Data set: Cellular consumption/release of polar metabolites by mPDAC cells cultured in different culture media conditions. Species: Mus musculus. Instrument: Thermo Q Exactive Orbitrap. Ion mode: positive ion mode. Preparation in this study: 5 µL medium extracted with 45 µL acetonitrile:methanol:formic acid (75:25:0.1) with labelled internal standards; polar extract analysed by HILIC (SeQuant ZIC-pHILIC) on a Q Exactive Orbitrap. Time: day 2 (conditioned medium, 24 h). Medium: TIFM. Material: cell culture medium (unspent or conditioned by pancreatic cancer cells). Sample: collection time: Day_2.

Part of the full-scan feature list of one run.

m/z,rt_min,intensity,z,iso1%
161.097,0.08,7.4e4,-,-
424.003,0.61,4.6e4,-,-
283.166,0.77,5.5e4,-,-
185.202,0.79,4.4e4,-,-
424.007,0.87,4.6e4,-,-
171.186,1.34,7.6e4,-,-
146.981,1.36,2.4e5,-,-
147.081,1.38,6.7e4,-,-
376.320,1.48,4.1e4,-,-
144.983,1.56,6.1e5,-,-
355.341,1.58,6.6e4,-,-
133.064,1.60,4.6e4,-,-
591.497,1.76,5.1e5,-,-
638.311,1.78,8.9e5,-,-
792.628,1.78,8.4e5,1,49
804.679,1.78,5.0e5,-,-
846.684,1.78,4.7e5,-,-
70.925,1.78,4.2e5,-,-
659.288,1.78,3.0e5,-,-
682.363,1.78,2.6e5,-,-
72.702,1.80,6.6e5,-,-
646.663,1.80,5.9e5,-,-
818.581,1.80,5.7e5,-,-
668.639,1.80,5.2e5,-,-
806.696,1.80,4.7e5,-,-
622.315,1.80,4.2e5,-,-
674.684,1.82,9.7e5,-,-
799.645,1.82,9.0e5,-,-
688.609,1.82,8.9e5,-,-
628.552,1.82,8.8e5,-,-
75.608,1.82,8.5e5,-,-
72.814,1.82,6.5e5,-,-
828.670,1.82,6.2e5,-,-
76.395,1.82,5.6e5,-,-
617.627,1.82,5.2e5,-,-
531.276,1.82,5.1e5,-,-
421.286,1.82,4.8e5,-,-
75.719,1.82,4.5e5,-,-
921.712,1.82,4.0e5,-,-
82.625,1.82,3.4e5,-,-
660.669,1.82,3.4e5,-,-
685.203,1.82,2.5e5,-,-
670.654,1.84,9.1e5,-,-
834.602,1.84,8.7e5,-,-
648.468,1.84,7.8e5,-,-
643.634,1.84,6.4e5,-,-
662.515,1.84,6.1e5,-,-
676.699,1.84,6.1e5,-,-
830.687,1.84,5.5e5,-,-
159.558,1.84,5.4e5,-,-
806.570,1.84,5.3e5,-,-
206.175,1.84,5.3e5,-,-
384.585,1.84,4.9e5,-,-
769.704,1.84,4.1e5,-,-
87.298,1.84,3.9e5,-,-
90.412,1.84,2.9e5,-,-
430.391,1.86,9.3e5,-,-
458.421,1.86,9.1e5,-,-
91.521,1.86,8.9e5,-,-
504.432,1.86,8.6e5,-,-
808.586,1.86,8.5e5,-,-
91.855,1.86,8.1e5,-,-
615.576,1.86,7.4e5,-,-
526.433,1.86,6.7e5,-,-
388.343,1.86,6.7e5,-,-
493.328,1.86,6.5e5,-,-
553.823,1.86,6.5e5,-,-
70.925,1.86,6.4e5,-,-
436.310,1.86,6.3e5,-,-
789.619,1.86,6.2e5,-,-
502.318,1.86,6.2e5,-,-
463.333,1.86,5.6e5,-,-
91.407,1.86,5.5e5,-,-
335.024,1.86,5.5e5,-,-
92.482,1.86,5.4e5,-,-
923.728,1.86,5.4e5,-,-
458.323,1.86,5.4e5,-,-
250.889,1.86,5.1e5,-,-
925.743,1.86,5.0e5,-,-
86.626,1.86,4.9e5,-,-
762.592,1.86,4.5e5,-,-
819.676,1.86,4.5e5,-,-
206.428,1.86,4.4e5,-,-
751.622,1.86,4.3e5,-,-
480.158,1.86,4.2e5,-,-
656.583,1.86,4.1e5,-,-
806.664,1.86,4.1e5,-,-
264.963,1.86,3.9e5,-,-
692.496,1.86,3.8e5,-,-
91.969,1.86,3.8e5,-,-
453.288,1.86,3.7e5,-,-
75.385,1.86,3.6e5,-,-
138.052,1.86,3.5e5,-,-
133.073,1.86,3.3e5,-,-
192.272,1.86,3.3e5,-,-
136.105,1.86,3.2e5,-,-
211.764,1.86,3.0e5,-,-
793.662,1.88,8.9e5,-,-
82.514,1.88,7.5e5,-,-
91.745,1.88,7.5e5,-,-
832.241,1.88,7.2e5,-,-
402.339,1.88,7.2e5,-,-
942.636,1.88,6.7e5,-,-
897.719,1.88,6.6e5,-,-
854.741,1.88,6.6e5,-,-
486.422,1.88,5.2e5,-,-
287.220,1.88,4.7e5,-,-
85.213,1.88,4.6e5,-,-
104.427,1.88,4.3e5,-,-
92.304,1.88,4.0e5,-,-
75.607,1.88,4.0e5,-,-
90.188,1.88,3.9e5,-,-
256.783,1.88,3.9e5,-,-
205.923,1.88,3.8e5,-,-
536.166,1.88,3.8e5,-,-
98.831,1.88,3.6e5,-,-
216.328,1.88,3.6e5,-,-
232.649,1.88,3.4e5,-,-
90.043,1.88,3.1e5,-,-
506.436,1.88,3.0e5,-,-
150.226,1.88,2.9e5,-,-
856.755,1.90,9.4e5,-,-
898.611,1.90,9.1e5,-,-
786.601,1.90,8.9e5,1,58
424.364,1.90,8.8e5,-,-
79.289,1.90,8.7e5,-,-
758.222,1.90,7.9e5,1,72
833.242,1.90,7.9e5,1,68
731.619,1.90,7.6e5,-,-
906.261,1.90,5.9e5,1,90
792.755,1.90,5.6e5,-,-
88.519,1.90,5.3e5,-,-
449.186,1.90,5.2e5,-,-
350.418,1.90,5.1e5,-,-
674.463,1.90,5.1e5,-,-
586.857,1.90,4.9e5,-,-
91.297,1.90,4.8e5,-,-
480.335,1.90,4.7e5,-,-
464.268,1.90,4.3e5,-,-
82.513,1.90,4.3e5,-,-
245.196,1.90,4.2e5,-,-
79.622,1.90,4.2e5,-,-
91.296,1.90,4.2e5,-,-
294.448,1.90,4.1e5,-,-
88.741,1.90,4.1e5,-,-
82.626,1.90,4.0e5,-,-
516.390,1.90,3.9e5,-,-
88.631,1.90,3.8e5,-,-
70.494,1.90,3.7e5,-,-
774.599,1.90,3.7e5,-,-
683.490,1.90,3.5e5,-,-
301.950,1.90,3.4e5,-,-
649.681,1.90,3.4e5,-,-
88.855,1.90,3.3e5,-,-
271.375,1.90,3.1e5,-,-
162.563,1.90,3.0e5,-,-
437.018,1.90,2.9e5,-,-
125.920,1.90,2.8e5,-,-
108.151,1.90,2.8e5,-,-
424.019,1.92,9.0e5,-,-
76.174,1.92,8.3e5,-,-
784.584,1.92,7.6e5,-,-
727.631,1.92,7.1e5,-,-
858.771,1.92,6.4e5,-,-
523.462,1.92,6.2e5,-,-
341.052,1.92,5.6e5,-,-
333.301,1.92,4.8e5,-,-
357.301,1.92,4.8e5,-,-
92.079,1.92,4.7e5,-,-
374.298,1.92,4.5e5,-,-
734.571,1.92,4.5e5,-,-
752.635,1.92,4.5e5,-,-
629.556,1.92,4.5e5,-,-
88.965,1.92,4.4e5,-,-
758.569,1.92,4.4e5,-,-
188.445,1.92,4.4e5,-,-
714.542,1.92,4.3e5,-,-
91.744,1.92,4.2e5,-,-
469.809,1.92,4.1e5,-,-
168.776,1.92,3.9e5,-,-
294.444,1.92,3.8e5,-,-
160.575,1.92,3.6e5,-,-
173.116,1.92,3.4e5,-,-
165.625,1.92,3.4e5,-,-
117.451,1.92,3.2e5,-,-
176.483,1.92,3.1e5,-,-
94.786,1.92,3.0e5,-,-
133.074,1.92,2.9e5,-,-
152.033,1.92,2.8e5,-,-
329.141,1.92,2.5e5,-,-
364.343,1.94,7.2e5,-,-
341.306,1.94,7.1e5,-,-
320.317,1.94,7.0e5,-,-
386.327,1.94,6.9e5,-,-
487.406,1.94,6.7e5,-,-
119.085,1.94,6.4e5,-,-
332.289,1.94,6.3e5,-,-
439.383,1.94,6.1e5,-,-
784.723,1.94,5.9e5,-,-
149.024,1.94,5.3e5,-,-
159.440,1.94,5.3e5,-,-
408.369,1.94,5.2e5,-,-
135.081,1.94,5.1e5,-,-
79.510,1.94,4.7e5,-,-
209.154,1.94,4.6e5,-,-
188.453,1.94,4.6e5,-,-
184.731,1.94,4.4e5,-,-
190.050,1.94,4.2e5,-,-
119.329,1.94,3.9e5,-,-
98.826,1.94,3.9e5,-,-
128.710,1.94,3.6e5,-,-
482.208,1.94,3.6e5,-,-
85.209,1.94,3.5e5,-,-
107.608,1.94,3.2e5,-,-
237.909,1.94,3.2e5,-,-
197.556,1.94,3.1e5,-,-
201.666,1.94,3.1e5,-,-
146.713,1.94,3.0e5,-,-
226.181,1.96,9.1e5,-,-
680.574,1.96,7.6e5,-,-
832.764,1.96,5.9e5,-,-
439.420,1.96,5.8e5,-,-
669.549,1.96,4.6e5,-,-
89.217,1.96,3.6e5,-,-
312.402,1.96,3.2e5,-,-
130.864,1.96,3.1e5,-,-
152.945,1.96,3.0e5,-,-
370.296,1.98,9.8e5,-,-
79.398,1.98,9.4e5,-,-
387.194,1.98,9.2e5,-,-
718.565,1.98,8.0e5,-,-
894.701,1.98,6.6e5,-,-
865.307,1.98,6.0e5,-,-
729.591,1.98,5.5e5,-,-
350.413,1.98,5.2e5,-,-
373.311,1.98,4.7e5,-,-
472.364,1.98,4.1e5,-,-
319.285,1.98,4.0e5,-,-
746.599,1.98,3.9e5,-,-
99.431,1.98,3.3e5,-,-
97.534,1.98,3.2e5,-,-
638.005,2.00,8.5e5,-,-
119.086,2.00,7.5e5,-,-
360.180,2.00,4.6e5,-,-
175.095,2.00,4.3e5,-,-
149.337,2.00,4.1e5,-,-
541.368,2.00,3.3e5,-,-
405.322,2.00,2.9e5,-,-
745.646,2.02,5.1e5,-,-
468.391,2.02,3.0e5,-,-
76.174,2.04,9.3e5,-,-
798.534,2.04,9.1e5,-,-
392.338,2.04,8.4e5,-,-
451.289,2.04,7.0e5,-,-
728.586,2.04,5.3e5,-,-
438.198,2.04,4.4e5,-,-
286.238,2.04,3.7e5,-,-
628.383,2.05,9.1e5,2,48
672.411,2.05,8.3e5,-,-
159.502,2.05,7.6e5,-,-
449.350,2.05,7.4e5,-,-
289.258,2.05,6.8e5,-,-
275.259,2.05,5.8e5,-,-
427.304,2.05,5.6e5,-,-
672.560,2.05,5.3e5,-,-
650.542,2.05,4.8e5,-,-
289.275,2.05,4.0e5,-,-
330.337,2.05,3.8e5,-,-
421.318,2.05,3.5e5,-,-
360.320,2.05,2.9e5,-,-
908.259,2.05,2.5e5,-,-
316.285,2.07,7.3e5,-,-
135.081,2.07,6.0e5,-,-
650.899,2.07,5.8e5,-,-
356.353,2.07,5.6e5,-,-
424.002,2.07,5.5e5,-,-
769.506,2.07,5.5e5,-,-
455.416,2.07,3.5e5,-,-
753.769,2.07,3.5e5,-,-
413.308,2.09,7.4e5,-,-
686.636,2.09,5.9e5,-,-
316.212,2.09,5.5e5,-,-
302.356,2.09,4.7e5,-,-
159.561,2.09,3.1e5,-,-
294.228,2.09,2.6e5,-,-
735.538,2.09,2.5e5,-,-
386.328,2.09,2.4e5,-,-
259.191,2.11,3.9e5,-,-
158.154,2.11,3.8e5,-,-
551.503,2.11,3.6e5,-,-
460.270,2.11,3.6e5,-,-
178.123,2.11,3.4e5,-,-
438.437,2.11,3.0e5,-,-
692.407,2.11,2.4e5,-,-
77.302,2.11,2.3e5,-,-
405.415,2.11,2.2e5,-,-
437.194,2.13,9.4e5,-,-
690.533,2.13,7.3e5,-,-
474.292,2.13,3.9e5,-,-
448.234,2.13,3.6e5,-,-
88.967,2.13,3.2e5,-,-
441.339,2.13,3.0e5,-,-
584.358,2.15,8.8e5,-,-
606.371,2.15,7.5e5,1,42
453.289,2.15,6.2e5,-,-
694.422,2.15,4.6e5,-,-
274.085,2.15,4.5e5,-,-
501.372,2.15,4.5e5,-,-
693.536,2.15,4.1e5,-,-
229.200,2.15,3.7e5,-,-
716.437,2.15,3.6e5,-,-
159.504,2.15,3.6e5,-,-
436.198,2.15,3.3e5,-,-
553.818,2.15,2.9e5,-,-
159.444,2.15,2.5e5,-,-
412.311,2.15,2.2e5,-,-
401.343,2.15,1.6e5,-,-
650.397,2.17,7.2e5,1,43
562.345,2.17,6.3e5,2,85
648.381,2.17,3.7e5,-,-
460.313,2.17,2.7e5,-,-
269.212,2.17,2.7e5,-,-
470.297,2.17,2.0e5,-,-
546.429,2.19,9.0e5,-,-
818.581,2.19,5.5e5,-,-
564.360,2.19,5.4e5,-,-
328.234,2.19,5.3e5,-,-
496.306,2.19,5.1e5,-,-
157.170,2.19,4.8e5,-,-
304.249,2.19,3.0e5,-,-
91.408,2.19,2.7e5,-,-
517.332,2.19,2.7e5,-,-
652.412,2.19,2.7e5,-,-
736.434,2.19,2.3e5,-,-
660.162,2.19,2.1e5,-,-
350.415,2.19,1.9e5,-,-
518.406,2.19,1.8e5,-,-
682.487,2.19,1.8e5,-,-
540.332,2.21,6.3e5,-,-
272.186,2.21,4.8e5,-,-
608.387,2.21,3.7e5,-,-
372.260,2.21,3.4e5,-,-
479.321,2.21,3.2e5,-,-
416.286,2.21,3.2e5,-,-
742.471,2.21,2.6e5,-,-
335.022,2.21,1.9e5,-,-
411.561,2.21,1.4e5,-,-
544.413,2.23,8.9e5,-,-
518.319,2.23,6.0e5,-,-
523.360,2.23,4.8e5,-,-
494.326,2.23,4.7e5,-,-
604.356,2.23,3.5e5,-,-
548.445,2.23,2.8e5,-,-
570.357,2.23,2.4e5,-,-
694.923,2.23,2.0e5,-,-
745.647,2.23,1.7e5,-,-
790.549,2.25,6.6e5,1,48
284.207,2.25,3.6e5,-,-
290.161,2.25,2.0e5,-,-
520.335,2.27,7.6e5,1,34
560.329,2.27,4.2e5,-,-
230.249,2.27,3.8e5,-,-
540.834,2.27,3.4e5,-,-
382.245,2.27,3.0e5,-,-
203.148,2.27,2.8e5,-,-
468.310,2.27,2.5e5,-,-
166.154,2.27,2.1e5,-,-
258.280,2.27,2.0e5,-,-
834.602,2.27,1.8e5,-,-
360.363,2.27,1.8e5,-,-
304.176,2.27,1.8e5,-,-
200.165,2.27,1.7e5,-,-
223.097,2.27,1.6e5,-,-
530.263,2.27,1.4e5,-,-
476.308,2.29,9.6e5,1,25
262.166,2.29,3.3e5,-,-
518.821,2.29,3.2e5,-,-
481.320,2.29,2.5e5,-,-
496.807,2.29,2.3e5,-,-
865.322,2.29,2.0e5,-,-
276.181,2.29,2.0e5,-,-
371.328,2.29,2.0e5,-,-
565.363,2.29,1.7e5,-,-
253.144,2.29,1.6e5,-,-
159.442,2.29,1.2e5,-,-
516.303,2.31,5.2e5,1,24
298.166,2.31,3.5e5,-,-
360.062,2.31,3.0e5,-,-
358.244,2.31,1.9e5,-,-
146.118,2.31,1.6e5,-,-
92.080,2.31,1.3e5,-,-
472.276,2.33,5.7e5,1,20
740.606,2.33,2.1e5,1,56
183.107,2.33,1.5e5,-,-
516.390,2.33,1.4e5,-,-
188.445,2.33,1.0e5,-,-
748.592,2.35,6.0e5,1,35
428.250,2.35,5.5e5,1,21
343.296,2.35,5.1e5,-,-
338.218,2.35,3.6e5,-,-
